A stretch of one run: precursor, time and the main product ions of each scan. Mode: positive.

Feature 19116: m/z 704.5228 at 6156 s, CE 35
M/Z|RA
334.3886|28.03
401.3837|24.19
425.4892|20.42
450.2374|25.66
493.0624|31.64
534.5436|18.62
547.5478|20.79
590.1415|29.61
621.6094|35.50
643.2953|28.22
659.7682|100.00
676.6580|29.30
685.8874|68.55
686.8998|83.79

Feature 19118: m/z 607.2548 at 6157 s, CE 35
M/Z|RA
487.3513|3.33
519.3699|15.70
529.3161|3.44
533.3211|2.76
547.3505|100.00
548.3942|8.95
551.3997|2.26
561.3209|3.49
575.3810|3.02
579.3504|94.63
580.4203|9.54
588.6636|3.36
589.4314|6.43

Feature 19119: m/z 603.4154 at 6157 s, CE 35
M/Z|RA
264.2954|4.04
347.6986|4.57
409.3507|22.90
515.5396|7.22
543.6282|6.96
545.3647|12.61
556.7954|6.10
557.6157|5.63
567.4334|7.81
568.4715|4.90
570.4687|5.69
584.6053|29.15
585.5305|100.00
586.3687|6.30

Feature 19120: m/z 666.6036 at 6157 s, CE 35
M/Z|RA
334.3739|9.27
335.3742|5.17
415.4946|3.16
460.9398|3.45
523.6459|2.08
524.4315|3.02
529.2534|2.59
554.6675|3.06
607.4269|2.70
609.5986|3.05
610.6154|2.62
647.6540|100.00
648.7870|18.01
649.5325|5.39

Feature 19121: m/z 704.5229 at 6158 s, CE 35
M/Z|RA
285.1964|34.84
463.6722|35.84
564.5328|32.45
572.6362|53.61
590.6364|46.14
595.0796|38.60
603.7624|49.66
619.9432|63.82
629.6805|40.87
633.5750|95.46
645.6426|74.17
647.7460|36.01
685.8919|64.70
686.7633|100.00

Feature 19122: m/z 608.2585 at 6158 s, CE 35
M/Z|RA
487.3417|3.49
519.3739|15.15
520.3958|7.45
529.3251|2.72
547.3755|100.00
548.4139|37.04
551.4656|3.59
561.4416|3.11
575.3962|4.09
576.4694|2.07
579.4076|98.39
580.4217|42.43
589.3936|8.94
590.4545|4.18

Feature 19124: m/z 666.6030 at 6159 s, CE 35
M/Z|RA
416.4518|4.74
460.2599|2.56
478.4592|3.52
545.5529|2.27
602.5675|2.94
606.2579|3.80
607.4422|2.87
608.7958|3.56
610.5104|3.96
629.8094|2.39
630.7535|2.43
635.6183|2.34
647.7806|100.00
648.8185|22.11

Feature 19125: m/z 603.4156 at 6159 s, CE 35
M/Z|RA
430.8904|8.80
503.5119|10.92
515.5012|13.62
527.7166|9.75
542.7106|13.46
543.6857|18.07
544.9367|14.51
545.6993|29.52
557.3640|11.74
558.6181|8.80
567.8276|11.31
584.7159|45.87
585.5255|100.00
586.5351|18.98

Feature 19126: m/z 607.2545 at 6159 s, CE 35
M/Z|RA
487.3882|4.61
519.3990|15.99
529.3297|3.40
546.4653|4.06
547.4276|100.00
548.3930|5.13
551.4605|2.06
561.4253|3.35
574.5132|2.69
575.4495|3.37
579.4385|97.80
580.4272|5.66
588.4948|5.96
589.4453|8.62

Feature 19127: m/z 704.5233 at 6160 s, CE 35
M/Z|RA
403.3104|14.64
437.4612|14.53
468.5162|14.94
487.6686|25.02
496.3979|13.56
521.3962|13.55
643.4255|26.93
645.6686|20.19
646.7126|24.87
658.6898|36.77
669.5046|20.30
676.4941|18.75
685.5287|42.07
686.5618|100.00

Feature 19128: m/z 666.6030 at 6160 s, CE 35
M/Z|RA
324.4047|6.34
337.2746|11.25
339.2614|10.28
365.1716|6.59
403.6622|18.08
499.1972|7.80
565.4428|8.52
609.1531|14.04
624.4931|15.34
625.5001|17.75
643.3902|15.56
648.8126|100.00
649.6044|85.35
650.6370|9.45

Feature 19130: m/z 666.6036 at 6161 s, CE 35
M/Z|RA
442.2149|2.50
486.4851|3.18
492.6023|2.73
515.1676|3.11
521.7331|4.02
554.2009|4.53
606.6153|3.56
608.2516|2.48
610.5972|5.44
625.6926|3.69
634.0842|2.37
647.7392|100.00
648.7156|25.85
649.3792|4.25

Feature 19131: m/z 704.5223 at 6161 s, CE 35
M/Z|RA
229.1435|20.15
515.7601|16.14
543.4000|19.79
565.3597|43.92
584.6177|20.57
604.5660|16.46
633.5659|24.83
641.8047|16.37
645.5949|21.13
659.7389|22.50
660.7723|15.32
676.4589|15.30
685.7043|25.27
686.7389|100.00

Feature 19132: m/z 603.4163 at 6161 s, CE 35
M/Z|RA
332.2228|9.06
386.7555|10.25
503.4854|12.33
542.7040|11.29
543.5733|10.57
544.5921|12.83
545.6682|28.20
546.7478|8.91
557.6788|10.05
558.4435|13.42
574.7273|13.84
584.4927|47.80
585.6102|100.00
586.5450|13.22

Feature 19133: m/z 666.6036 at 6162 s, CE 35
M/Z|RA
226.9588|10.67
352.4198|8.72
374.3055|9.69
416.3588|15.58
541.8788|11.75
565.7219|13.33
579.0316|19.47
596.4533|11.98
598.1538|8.45
621.3904|16.75
625.5789|13.34
641.9709|13.53
648.7919|100.00
649.6909|64.89

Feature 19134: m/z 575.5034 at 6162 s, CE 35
M/Z|RA
245.1451|17.47
261.1237|16.42
263.3216|100.00
312.9342|16.94
339.3297|20.00
445.3734|19.34
501.6055|34.13
516.8707|24.44
517.5637|53.96
519.4031|17.33
531.4730|16.97
543.1204|23.32
556.6337|72.17
557.6216|94.63

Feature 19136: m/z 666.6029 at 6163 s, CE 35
M/Z|RA
353.7677|5.83
388.1746|3.65
411.2039|4.58
466.3838|2.48
473.5223|2.84
589.0342|3.31
607.0546|5.55
608.5063|2.61
624.0999|2.62
634.2982|6.38
638.4506|4.58
647.7414|100.00
648.7225|12.77
649.5654|7.47

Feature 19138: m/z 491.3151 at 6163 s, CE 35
M/Z|RA
348.3164|13.93
353.1234|17.91
391.3863|13.95
403.1980|37.70
417.4165|25.49
430.3642|15.69
431.3634|40.97
432.4839|35.91
433.3462|60.35
445.4066|16.08
455.4303|28.54
463.3258|29.86
472.5590|74.66
473.4822|100.00

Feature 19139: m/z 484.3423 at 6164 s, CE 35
M/Z|RA
269.1915|18.96
275.1519|6.80
297.2294|100.00
392.3743|14.82
407.4585|27.51
417.4067|7.67
434.3211|9.94
443.0918|6.72
449.4154|6.28
451.8539|6.68
453.4066|6.09
465.0240|5.81
465.8001|19.04
466.5545|27.93

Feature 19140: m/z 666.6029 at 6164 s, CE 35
M/Z|RA
407.1088|12.44
412.3027|12.59
457.3454|15.26
480.6824|15.22
553.3064|14.84
567.6276|10.33
591.7291|13.21
605.4818|11.51
607.5220|19.42
624.6578|9.64
625.8804|10.75
648.8128|100.00
649.6977|52.44
650.4192|21.89

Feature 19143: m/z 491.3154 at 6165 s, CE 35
M/Z|RA
309.2764|14.17
379.3314|11.25
403.3580|14.03
417.2206|9.67
419.3282|11.62
431.3262|20.03
432.4425|8.82
433.3835|62.74
445.2673|16.92
455.4097|17.77
463.5585|18.31
472.3896|31.91
473.5194|100.00
476.1225|9.21

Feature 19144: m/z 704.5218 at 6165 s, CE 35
M/Z|RA
369.4257|20.78
422.3584|25.63
572.8216|41.72
603.2182|28.44
604.1403|25.00
616.6513|34.45
645.4842|23.34
646.1147|41.02
660.2381|39.75
672.6979|21.17
675.6981|22.77
685.6049|91.26
686.5891|100.00
687.4544|55.62

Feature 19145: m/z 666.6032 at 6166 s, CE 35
M/Z|RA
269.0858|7.01
383.1639|11.91
403.3071|7.76
408.4454|7.40
411.1871|7.26
498.0256|19.02
499.5829|9.14
635.5540|11.99
636.8409|7.29
640.7181|8.28
642.8432|7.64
648.8481|100.00
649.6396|57.23
650.4717|36.35

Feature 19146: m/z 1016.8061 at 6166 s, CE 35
M/Z|RA
327.3350|37.38
559.3350|29.05
638.0522|25.90
715.7443|36.50
727.4613|66.36
800.1129|30.71
928.9218|34.42
955.8490|61.23
957.8669|72.75
970.3406|29.59
980.5839|48.46
998.0776|100.00
999.0087|71.00
999.9912|51.32

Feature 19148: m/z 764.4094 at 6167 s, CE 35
M/Z|RA
350.3434|13.53
364.3868|18.60
374.2869|14.88
392.2209|100.00
461.3869|31.62
500.4081|25.10
518.3890|26.51
536.4974|15.33
537.4889|16.42
594.3971|17.10
612.5049|53.32
689.4720|67.33
745.8037|18.85
746.7025|46.78

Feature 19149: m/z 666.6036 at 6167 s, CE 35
M/Z|RA
321.2361|6.23
335.3344|8.22
375.3223|5.44
396.3176|6.74
521.6076|6.92
578.5538|5.08
588.0704|4.92
608.6216|5.66
610.2439|11.51
630.4788|5.50
634.6747|11.94
647.7980|100.00
648.8423|16.03
649.6911|5.76

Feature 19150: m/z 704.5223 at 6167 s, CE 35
M/Z|RA
463.4324|15.86
497.7906|12.37
506.1396|13.05
607.5630|32.28
612.9056|18.24
613.5974|24.85
614.8199|15.58
631.0067|12.49
635.2167|16.77
645.6673|15.01
672.9526|24.30
676.7712|22.01
686.6061|100.00
688.8122|17.85

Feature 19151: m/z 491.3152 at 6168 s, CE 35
M/Z|RA
257.2025|14.78
345.1977|13.49
365.2308|12.68
391.3015|15.47
403.2151|17.79
407.4554|13.61
415.4680|21.29
431.3810|37.45
432.5184|25.56
433.5108|73.39
447.4278|13.79
455.4679|19.91
472.5790|57.91
473.4292|100.00

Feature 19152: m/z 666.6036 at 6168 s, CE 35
M/Z|RA
204.1988|15.05
311.2043|11.08
385.3122|10.69
415.1227|16.56
427.2363|7.90
461.3429|8.83
537.4545|17.26
551.8682|18.37
569.4442|10.71
579.6459|14.78
635.9594|10.89
648.7265|37.55
649.5497|100.00
650.7183|33.35

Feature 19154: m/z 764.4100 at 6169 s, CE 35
M/Z|RA
227.1805|9.36
364.4197|13.89
374.3076|9.59
392.2692|100.00
461.3200|32.40
500.4532|20.69
518.4067|29.69
536.4425|11.41
594.4236|14.51
612.3604|52.88
688.9494|16.02
689.6797|55.47
745.6868|12.88
746.5965|38.60

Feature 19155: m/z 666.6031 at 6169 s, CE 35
M/Z|RA
334.2539|11.82
335.2123|13.04
364.1255|18.04
503.5720|13.31
523.6545|6.19
535.5715|10.28
578.6064|8.01
597.6799|6.23
606.5331|9.11
609.3396|15.12
610.5898|19.41
641.6140|7.18
647.8016|100.00
648.9125|14.77

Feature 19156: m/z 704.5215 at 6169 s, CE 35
M/Z|RA
392.3229|22.66
493.0212|19.15
571.6925|29.00
586.3759|29.10
590.8836|27.59
613.6355|100.00
645.6262|20.89
647.0358|20.63
657.9964|24.90
660.5857|47.36
668.8382|21.95
672.8856|45.95
685.6146|44.19
686.6566|61.18

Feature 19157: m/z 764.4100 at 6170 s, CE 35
M/Z|RA
392.3414|100.00
393.3024|61.47
461.3160|25.12
518.3344|22.66
519.4429|34.47
537.3677|16.20
594.4357|17.41
612.3935|46.61
613.4325|56.10
672.0228|17.55
689.4102|35.86
690.5831|77.39
746.7430|33.03
747.5946|55.32

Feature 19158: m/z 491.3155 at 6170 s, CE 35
M/Z|RA
309.0857|11.64
335.3682|11.79
353.3304|22.53
389.4117|20.25
403.1079|27.17
415.4106|42.92
417.4063|16.96
431.4091|41.72
432.5023|17.46
433.4906|74.27
445.1704|21.51
446.3111|12.77
447.5266|20.19
473.5189|100.00

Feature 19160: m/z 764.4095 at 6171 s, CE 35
M/Z|RA
391.6657|14.32
392.2997|100.00
461.2576|25.59
500.3721|18.54
518.3738|37.96
536.3303|13.42
537.3506|13.27
544.3562|12.18
594.4955|13.83
612.3842|67.43
688.8109|16.93
689.5992|66.85
745.6826|13.39
746.5753|45.19

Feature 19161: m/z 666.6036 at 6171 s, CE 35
M/Z|RA
414.3027|25.27
511.3356|21.88
527.3389|17.14
554.6796|22.63
570.5812|15.34
606.4984|16.60
608.7215|21.94
613.0634|13.75
618.4795|13.71
620.4573|24.71
634.3544|15.28
648.0126|100.00
648.9850|40.58
649.9551|20.92

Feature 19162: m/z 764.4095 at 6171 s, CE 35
M/Z|RA
364.2523|19.40
392.2910|100.00
393.3606|22.44
461.3138|20.06
500.4297|13.59
518.3810|26.93
519.4000|13.46
537.3272|10.93
612.3611|45.51
613.4042|21.19
689.4698|46.51
690.5706|28.91
746.5801|35.69
747.6240|14.87

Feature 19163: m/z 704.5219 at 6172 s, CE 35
M/Z|RA
451.0040|14.66
534.4396|23.21
550.6325|17.55
551.5773|16.10
587.5050|30.76
613.5980|43.87
615.6004|16.64
634.1227|14.18
645.6002|25.56
646.4869|13.29
647.9406|14.51
673.0323|31.40
685.6004|27.03
686.7355|100.00

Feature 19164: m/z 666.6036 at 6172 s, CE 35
M/Z|RA
447.4608|29.96
465.4868|39.23
474.2320|25.54
495.4730|50.34
540.5276|21.18
579.5523|21.78
595.7607|44.73
624.3152|23.45
625.5444|29.64
626.3710|28.49
636.4827|20.07
642.8431|29.64
649.0122|53.27
649.7945|100.00

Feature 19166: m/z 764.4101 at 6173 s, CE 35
M/Z|RA
364.4022|13.38
374.2691|14.64
392.3171|100.00
443.2870|15.48
461.2783|24.51
500.4025|17.82
518.3348|34.30
536.4924|13.37
537.4822|12.72
594.3979|11.51
612.4483|49.10
689.5772|59.42
745.8012|12.38
746.6757|33.15

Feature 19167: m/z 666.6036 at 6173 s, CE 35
M/Z|RA
243.2188|18.70
291.1943|18.31
296.7682|22.14
509.5735|26.76
523.6088|18.86
527.4973|19.78
562.7047|16.09
595.3757|19.25
621.6028|26.61
630.6681|21.78
647.6553|73.39
648.6568|100.00
649.4868|31.81
650.1005|23.97

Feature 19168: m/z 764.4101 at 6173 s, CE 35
M/Z|RA
364.3580|22.14
392.2876|100.00
393.2955|49.27
461.3582|35.18
500.4528|18.51
501.4276|23.88
518.3787|33.52
519.4125|30.18
612.3947|66.55
613.4826|49.73
689.4595|62.65
690.5916|52.64
746.6923|51.03
747.6951|33.28

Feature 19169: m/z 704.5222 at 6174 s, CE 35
M/Z|RA
424.3888|20.04
506.6935|49.88
515.4142|19.60
549.7216|19.51
591.3492|25.78
606.7593|19.63
612.7576|23.56
613.5848|53.42
644.8229|23.45
647.9805|19.51
672.7384|30.18
685.6977|20.50
686.6656|100.00
687.5787|39.16

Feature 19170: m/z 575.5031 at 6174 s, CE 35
M/Z|RA
175.1746|31.37
239.2543|31.40
245.1849|45.14
263.2285|90.04
313.2744|22.66
319.2696|46.78
393.2800|33.23
422.3539|22.95
515.4603|24.82
517.5978|46.92
519.4304|29.79
531.7197|23.40
556.7077|76.95
557.5071|100.00

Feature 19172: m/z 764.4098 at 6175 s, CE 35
M/Z|RA
364.3718|18.41
374.3083|14.25
392.3019|100.00
461.3414|29.83
500.4921|15.89
518.3353|32.25
537.3613|11.32
544.4125|14.37
594.3940|16.97
612.4285|42.14
688.7023|11.45
689.5844|68.99
745.7186|11.94
746.6686|37.21

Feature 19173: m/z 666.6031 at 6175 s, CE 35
M/Z|RA
209.2594|18.07
389.2181|12.25
457.6780|12.99
528.2728|15.23
535.6253|24.69
554.5073|12.28
581.5544|16.20
583.9518|12.24
609.4308|22.61
610.6243|13.54
647.6533|75.20
648.4590|100.00
649.4401|56.84
650.0754|15.95

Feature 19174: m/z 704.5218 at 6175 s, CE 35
M/Z|RA
467.4915|27.83
534.4723|23.51
548.4247|25.56
560.5900|25.51
612.6902|22.96
613.7715|100.00
630.9553|24.82
645.6960|30.59
646.6094|24.50
647.7560|25.10
672.6296|67.24
685.9483|83.25
686.9096|63.72
687.7103|32.84

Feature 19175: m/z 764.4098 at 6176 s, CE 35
M/Z|RA
374.1116|8.77
392.2327|100.00
393.3242|18.87
461.3387|18.49
518.3448|21.44
519.4457|15.38
537.3345|8.65
594.3549|10.32
612.3942|32.89
613.3973|14.28
689.5152|46.56
690.5182|18.69
746.6158|30.86
747.5864|25.34

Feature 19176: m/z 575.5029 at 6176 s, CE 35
M/Z|RA
239.0824|30.10
245.2409|19.52
263.2905|61.96
319.3516|39.87
487.5496|15.97
501.4964|22.38
515.4944|26.83
516.5019|13.65
517.5423|27.47
529.4802|24.58
539.7410|15.52
543.4692|18.35
556.5159|24.38
557.4719|100.00

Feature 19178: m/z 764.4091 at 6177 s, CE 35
M/Z|RA
374.3206|13.76
392.3859|100.00
409.2015|14.36
461.5353|18.54
500.0977|13.77
518.4243|30.13
536.3600|19.62
544.4656|12.92
594.4316|18.74
612.3790|60.40
671.3868|12.94
689.5914|67.38
745.6796|23.83
746.7010|45.83

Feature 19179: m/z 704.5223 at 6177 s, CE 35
M/Z|RA
331.1560|24.40
498.3740|49.71
582.5798|23.95
604.8511|27.76
613.7307|88.67
629.6657|22.95
632.7217|22.57
645.7689|44.95
660.5649|24.40
671.6871|23.60
672.7590|28.52
685.9469|45.09
686.6190|100.00
687.8862|23.03

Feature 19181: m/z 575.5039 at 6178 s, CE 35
M/Z|RA
239.1636|16.27
393.2597|18.36
422.5037|15.34
448.7305|13.54
487.5837|14.66
501.7608|15.19
515.5894|20.41
516.4398|14.94
517.4460|65.38
531.6680|25.90
543.5802|28.49
556.5003|57.03
557.6160|100.00
558.6004|15.22

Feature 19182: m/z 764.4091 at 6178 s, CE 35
M/Z|RA
364.1837|21.48
392.2760|100.00
393.2627|37.08
461.2943|28.25
501.4503|27.69
518.4965|47.19
519.4021|21.29
537.5354|20.67
612.3069|41.46
613.4655|57.52
689.4083|45.92
690.5225|70.36
746.5628|30.86
747.6428|37.55

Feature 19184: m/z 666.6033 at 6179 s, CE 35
M/Z|RA
440.2778|6.67
461.6847|16.65
510.2249|9.91
537.6472|10.57
554.4410|7.48
590.6760|7.35
595.7597|11.43
606.4018|18.20
608.6440|6.45
610.0414|12.59
647.9895|100.00
648.8436|38.38
649.6823|22.55
650.3227|7.75

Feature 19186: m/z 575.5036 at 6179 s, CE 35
M/Z|RA
239.1819|26.00
245.2824|17.07
263.2923|90.48
358.3237|20.20
403.2811|15.69
447.2733|15.09
501.5344|13.59
515.1115|21.46
516.4851|21.00
517.5267|54.64
529.3715|22.85
531.3967|18.87
556.6886|43.92
557.6116|100.00

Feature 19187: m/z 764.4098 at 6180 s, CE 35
M/Z|RA
227.1219|13.66
374.3900|20.52
392.3679|100.00
433.6681|13.49
461.3563|33.52
500.3503|15.12
536.2828|16.55
544.5555|13.88
594.5737|22.08
612.3863|50.24
688.3575|16.81
689.5889|58.54
745.9202|33.81
746.6454|63.18

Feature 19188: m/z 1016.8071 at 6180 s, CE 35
M/Z|RA
327.1165|22.05
340.7956|25.37
576.5504|24.02
727.5966|40.16
828.9465|22.14
858.0244|41.65
916.3502|26.68
941.8016|26.78
955.9924|100.00
980.9728|24.74
982.5349|25.85
988.0862|22.96
998.2607|93.70
999.0450|64.06

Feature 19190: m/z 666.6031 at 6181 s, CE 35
M/Z|RA
324.0679|25.07
340.9968|32.89
428.7980|23.45
480.4562|32.89
511.6153|23.55
554.6384|22.02
606.6006|31.35
610.6110|26.15
625.9334|22.40
630.0602|20.43
635.1948|20.80
647.6235|95.65
648.4987|100.00
649.4377|91.21

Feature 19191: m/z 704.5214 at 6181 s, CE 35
M/Z|RA
339.3761|8.80
467.0941|9.12
570.3852|9.67
572.3676|9.99
607.4349|10.69
613.7906|11.61
618.7393|11.26
619.8360|10.62
620.8312|18.68
647.6760|11.43
670.4614|10.00
672.9440|22.49
686.6124|100.00
687.7091|37.65

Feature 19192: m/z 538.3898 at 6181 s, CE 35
M/Z|RA
350.1455|18.27
429.2436|14.70
451.4419|18.47
465.8151|21.88
476.5421|14.58
477.5401|37.99
494.7642|17.00
495.5264|56.05
501.4739|14.88
503.0959|23.24
510.4016|21.75
519.4776|52.64
520.4338|99.32
521.4385|100.00

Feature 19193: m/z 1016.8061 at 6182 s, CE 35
M/Z|RA
320.3821|29.49
391.3481|26.49
527.7389|29.05
706.3445|31.71
720.4824|27.15
774.1008|35.91
916.2026|52.73
926.7556|39.62
942.2216|40.16
956.0011|87.79
973.0159|58.94
980.1600|38.16
997.8408|100.00
998.8000|29.32

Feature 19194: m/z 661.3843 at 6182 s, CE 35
M/Z|RA
427.8107|19.86
431.4117|27.47
435.4614|23.17
465.3675|25.29
473.5120|17.63
489.4160|35.16
493.5141|18.08
517.6129|35.30
573.5256|58.40
599.9067|23.43
603.8591|27.29
642.6609|100.00
643.5070|91.46
644.3190|50.39

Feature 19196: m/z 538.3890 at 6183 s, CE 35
M/Z|RA
254.2042|8.24
300.2779|8.55
380.7065|9.40
437.5313|12.10
463.2015|7.87
466.4566|9.12
477.4079|23.22
478.5505|7.31
503.0402|7.99
506.5405|8.44
510.3445|10.68
519.5264|100.00
520.4911|88.92
521.4977|10.69

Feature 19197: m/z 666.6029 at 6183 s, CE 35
M/Z|RA
218.9907|25.76
424.4826|45.04
511.5638|23.14
554.2735|40.99
584.9555|31.74
593.1982|44.92
609.5865|26.46
610.3917|25.02
622.6395|38.38
625.6741|21.78
638.9652|67.82
639.7132|31.42
647.9109|39.58
648.6091|100.00

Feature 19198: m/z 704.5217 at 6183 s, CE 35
M/Z|RA
391.3669|13.79
498.6553|22.35
503.7981|12.21
604.7161|18.08
607.7043|22.51
613.6732|16.67
644.6338|16.67
645.5538|20.90
659.5871|19.92
668.6880|20.92
669.4687|18.95
676.6487|14.01
686.6136|100.00
687.6183|28.17

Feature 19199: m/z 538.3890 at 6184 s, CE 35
M/Z|RA
208.2317|12.49
299.3590|11.40
384.1985|10.35
393.2454|21.25
421.3328|12.77
476.8337|13.99
481.5710|19.12
493.3555|17.52
495.2336|20.37
503.4587|11.55
510.2900|37.52
520.5076|30.15
521.4993|100.00
522.4778|77.98

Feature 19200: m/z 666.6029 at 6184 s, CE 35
M/Z|RA
276.9023|12.56
341.2135|12.71
537.0128|9.89
583.4453|7.14
591.3680|6.93
596.4587|6.70
597.3575|17.68
604.9586|15.37
622.7146|21.50
623.5466|8.66
632.4294|14.38
649.4166|100.00
650.6917|26.73
651.8266|6.35

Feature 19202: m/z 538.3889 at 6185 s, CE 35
M/Z|RA
281.3383|100.00
283.3238|2.56
382.3757|3.33
400.7687|2.49
436.3768|2.48
477.2684|9.85
479.3137|3.98
492.1596|3.41
495.4017|6.27
501.4937|2.61
508.4625|2.33
520.6552|12.76
521.4860|5.19
522.4954|2.97

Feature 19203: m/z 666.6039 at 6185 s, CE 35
M/Z|RA
497.7150|26.64
510.3719|17.98
526.5628|36.35
581.9951|28.12
608.8348|48.22
609.4750|18.90
621.6877|32.37
623.5734|21.34
630.4927|29.64
639.4339|36.18
647.8845|89.84
648.7244|100.00
649.6758|58.06
662.3436|19.25

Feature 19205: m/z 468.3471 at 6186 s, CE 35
M/Z|RA
391.3478|17.43
423.3642|100.00

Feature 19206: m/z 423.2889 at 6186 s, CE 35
M/Z|RA
159.1205|34.89
161.1945|29.76
201.1046|16.50
213.1008|19.86
229.1709|46.44
263.1726|61.04
265.3214|14.55
291.3325|21.57
315.2011|100.00
329.3073|47.46
363.3459|31.84
379.4572|16.48
391.3236|47.00
395.3570|44.14

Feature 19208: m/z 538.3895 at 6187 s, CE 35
M/Z|RA
281.3358|100.00
282.2733|37.38
283.2181|3.11
299.3668|14.55
457.4690|2.78
503.4545|2.54
519.4826|9.58
520.6349|11.36
521.4531|2.32

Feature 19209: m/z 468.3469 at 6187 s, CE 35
M/Z|RA
391.3185|17.20
423.3737|100.00

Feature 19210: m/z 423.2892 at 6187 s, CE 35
M/Z|RA
159.0859|27.47
161.0741|23.22
201.1124|13.16
213.1813|15.20
229.1584|39.50
263.1810|44.70
291.3007|18.62
315.2481|100.00
329.2732|37.13
363.3663|24.84
379.3707|14.79
391.4176|31.57
395.4544|29.76
405.3637|22.29

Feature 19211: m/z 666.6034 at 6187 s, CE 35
M/Z|RA
189.1415|53.96
200.1155|48.10
223.9251|38.62
308.1272|40.67
373.1950|38.75
423.1910|75.24
425.1970|41.92
492.5716|52.39
520.0664|45.19
555.8253|48.80
606.4979|53.42
607.4645|82.18
647.8029|100.00
648.7441|99.46

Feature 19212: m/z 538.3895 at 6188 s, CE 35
M/Z|RA
220.1392|11.22
281.3031|60.64
299.3013|12.12
300.2332|11.47
384.4506|26.37
410.6835|23.96
476.3823|10.71
478.5832|11.85
480.6591|11.68
493.4236|21.53
495.3715|20.69
520.6098|60.01
521.5233|60.79
522.6546|100.00

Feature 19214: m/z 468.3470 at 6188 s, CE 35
M/Z|RA
391.3215|17.13
423.4119|100.00

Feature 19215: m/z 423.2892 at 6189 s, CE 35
M/Z|RA
159.0594|31.20
161.0604|24.73
213.2287|17.13
229.1954|53.52
263.1875|51.32
291.2516|20.08
315.3104|100.00
329.3435|58.59
363.3048|31.03
373.3314|12.57
379.4575|18.18
391.4169|33.37
395.3923|42.24
405.4203|30.18

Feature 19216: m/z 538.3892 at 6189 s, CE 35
M/Z|RA
237.8268|8.84
282.2871|87.11
293.1066|9.75
299.3730|100.00
412.9754|8.86
454.4490|10.91
479.5346|11.19
480.5601|18.68
494.3184|27.15
501.4583|10.17
503.4072|10.02
519.4741|95.46
520.6025|43.53
521.3998|15.16

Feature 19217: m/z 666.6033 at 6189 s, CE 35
M/Z|RA
258.8789|28.91
360.3305|32.54
435.3654|29.03
520.3170|58.74
545.4865|32.28
552.5558|32.13
578.6374|28.25
593.3542|49.19
606.2619|43.04
611.0828|59.72
631.7541|36.25
636.2675|47.97
648.3704|100.00
649.6663|45.61

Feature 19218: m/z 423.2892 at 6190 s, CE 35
M/Z|RA
213.0715|7.26
215.2175|7.38
229.1069|5.51
230.2603|5.52
241.1571|7.28
264.1867|5.81
297.2029|100.00
299.2666|5.23
315.2808|6.79
316.2830|11.91
330.2837|5.30
392.3516|6.82
396.4066|5.58
407.2616|89.65

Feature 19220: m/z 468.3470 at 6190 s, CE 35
M/Z|RA
363.2724|2.05
391.3802|17.07
423.3756|100.00

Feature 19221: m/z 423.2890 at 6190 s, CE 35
M/Z|RA
159.1353|26.81
161.0370|24.41
201.1128|15.25
213.1551|19.54
229.1223|53.17
263.2426|62.84
291.3208|17.37
315.2574|100.00
329.3282|50.44
363.3472|31.27
379.4523|14.78
391.4037|42.75
395.3374|41.28
405.3470|24.07

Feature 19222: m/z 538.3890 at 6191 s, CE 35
M/Z|RA
281.2886|100.00
299.2957|37.11
411.4281|4.71
439.6515|3.96
450.4875|3.74
455.3915|3.87
477.5327|6.36
478.4194|4.47
479.3733|7.21
495.5565|3.35
519.4845|11.99
520.5637|25.02
522.3788|4.89
529.5548|5.10

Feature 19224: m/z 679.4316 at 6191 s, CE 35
M/Z|RA
318.3161|4.75
321.3814|3.01
334.8979|3.23
420.4270|4.86
431.4507|2.56
437.3284|100.00
466.4634|3.88
533.6086|3.37
549.3518|2.95
551.6396|19.67
577.6239|6.19
647.6439|2.82
661.6147|5.02
662.6376|3.58

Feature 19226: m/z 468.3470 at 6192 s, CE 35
M/Z|RA
391.3972|17.55
423.3896|100.00

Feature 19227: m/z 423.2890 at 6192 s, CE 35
M/Z|RA
159.1318|23.86
161.1311|25.15
201.0840|13.57
213.1877|16.11
229.1606|41.16
263.2538|46.83
291.2188|17.43
315.2212|100.00
329.2549|42.31
363.4431|29.69
379.4187|17.05
391.3087|36.01
395.3450|38.77
405.4706|23.11

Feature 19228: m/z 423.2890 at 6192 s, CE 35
M/Z|RA
213.0903|5.21
215.1889|7.68
229.2616|3.87
241.2268|7.46
297.2755|100.00
299.1503|4.23
315.2745|5.05
316.2653|8.70
330.3242|4.64
364.3756|3.61
389.4157|3.58
392.3748|4.64
396.2867|4.41
407.2984|90.48

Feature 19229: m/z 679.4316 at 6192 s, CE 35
M/Z|RA
318.3657|4.27
405.4125|5.43
420.4572|4.71
436.5056|3.76
437.3815|100.00
466.5699|6.58
514.3213|2.78
533.6107|3.31
549.5300|2.69
551.4747|17.31
577.5576|8.91
647.5826|3.01
661.5910|5.69
662.6400|4.76

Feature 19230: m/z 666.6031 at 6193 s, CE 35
M/Z|RA
269.2735|36.28
409.6973|40.06
423.4896|37.18
424.5082|26.46
464.3740|41.77
518.0762|20.78
524.5233|24.96
528.4390|59.47
554.5612|32.67
607.5095|39.94
610.3577|42.65
637.5585|38.35
648.7064|100.00
649.8183|49.76

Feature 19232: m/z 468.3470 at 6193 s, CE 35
M/Z|RA
391.3191|16.32
423.3868|100.00

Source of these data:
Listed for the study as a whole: Petroselinum crispum, blank sample
MS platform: LTQ-FT (Thermo Fisher Scientific)
Sample: treatment: cultivation shelf grown, 34S labeled; organism: Petroselinum crispum; tissue: root
Project: LC-MS analysis of parsley
Repository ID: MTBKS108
